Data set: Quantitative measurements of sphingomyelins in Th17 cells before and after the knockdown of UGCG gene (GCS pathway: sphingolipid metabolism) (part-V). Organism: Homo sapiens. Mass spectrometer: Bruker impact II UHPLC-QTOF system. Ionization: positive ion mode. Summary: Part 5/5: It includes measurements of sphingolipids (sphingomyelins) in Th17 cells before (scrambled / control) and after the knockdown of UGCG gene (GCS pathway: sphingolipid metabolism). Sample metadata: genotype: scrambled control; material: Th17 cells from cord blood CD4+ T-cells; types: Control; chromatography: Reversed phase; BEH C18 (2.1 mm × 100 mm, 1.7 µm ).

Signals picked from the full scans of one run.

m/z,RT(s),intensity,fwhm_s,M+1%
419.350,399,2.6e4,4,28
553.456,399,2.3e4,4,39
593.396,399,1.9e4,4,38
634.422,399,1.9e4,4,45
531.474,399,9.7e3,4,40
788.613,400,5.0e5,5,48
579.415,400,4.4e4,6,41
369.349,400,3.3e4,10,28
810.594,400,2.9e4,5,52
826.568,400,2.1e4,5,48
563.441,400,1.9e4,5,42
850.534,400,1.1e4,4,48
762.597,401,3.0e5,4,46
784.579,401,1.7e4,4,46
800.553,401,1.3e4,5,47
678.540,401,7.0e3,5,48
754.571,402,1.8e4,4,46
811.665,403,4.9e4,5,53
785.650,403,1.3e4,6,51
628.372,403,9.3e3,5,43
758.219,405,4.1e5,4,72
803.114,405,1.7e4,4,71
780.587,406,8.5e3,4,50
746.567,407,2.7e5,4,48
759.634,407,3.6e4,5,46
768.548,407,2.7e4,4,50
605.548,407,7.6e3,4,48
790.531,407,6.2e3,4,47
609.590,407,5.9e3,4,51
776.613,408,6.1e3,9,48
720.551,408,2.4e4,4,44
429.238,409,6.8e3,132,-
384.231,410,4.5e4,131,-
772.582,410,1.2e4,9,52
473.318,412,9.5e4,4,33
573.215,412,9.4e3,4,34
571.216,412,7.8e3,4,33
581.245,412,6.1e3,3,36
698.252,414,2.2e4,4,67
774.635,415,1.1e4,5,45
565.564,415,1.3e4,4,42
659.499,415,8.4e3,6,48
587.544,416,8.5e3,6,47
633.483,416,2.8e4,4,37
617.509,416,1.7e4,5,40
612.553,416,1.5e4,5,46
748.619,417,2.4e4,4,50
649.477,417,9.5e3,5,45
761.650,417,7.8e3,5,49
628.548,417,5.9e3,6,53
313.272,418,6.8e3,4,21
607.466,418,2.9e4,4,40
730.572,418,2.4e4,5,47
591.493,418,1.7e4,4,36
586.538,418,1.3e4,4,-
551.501,418,1.2e4,4,42
750.404,419,7.1e5,4,48
709.378,419,1.1e5,4,46
726.404,419,2.2e4,4,45
647.456,419,2.0e4,4,47
767.431,419,1.8e4,5,54
817.304,419,1.6e4,4,45
809.274,419,1.5e4,4,50
807.276,419,1.1e4,4,53
773.650,419,9.8e3,5,66
842.660,419,7.8e3,5,49
756.587,419,6.2e3,6,48
816.644,421,1.2e4,6,54
832.237,424,3.0e5,4,79
877.131,424,2.8e4,4,75
790.628,424,1.0e4,5,47
839.696,425,8.3e3,5,54
835.662,426,1.4e4,4,53
813.681,426,2.3e5,4,52
787.665,430,1.3e5,5,50
809.647,430,7.7e3,5,49
772.271,431,2.1e4,4,72
815.696,435,1.6e4,5,47
579.532,435,9.9e3,7,39
703.524,435,1.9e4,6,48
729.540,436,1.7e4,8,46
708.611,436,9.1e3,8,50
677.509,436,1.6e4,4,47
656.580,436,1.0e4,4,49
755.555,436,6.5e3,9,52
682.595,437,1.2e4,6,44
661.516,437,7.9e3,4,50
645.540,437,6.1e3,4,45
577.514,437,7.8e3,4,33
537.522,438,9.4e3,4,37
593.488,438,7.0e3,4,41
906.254,439,8.2e4,4,83
953.147,439,1.2e4,4,65
635.498,439,1.2e4,8,43
951.148,439,1.1e4,4,86
619.524,439,9.1e3,7,39
593.595,439,8.6e3,4,45
615.575,439,8.1e3,4,36
695.535,439,7.8e3,5,54
789.680,439,1.2e4,5,48
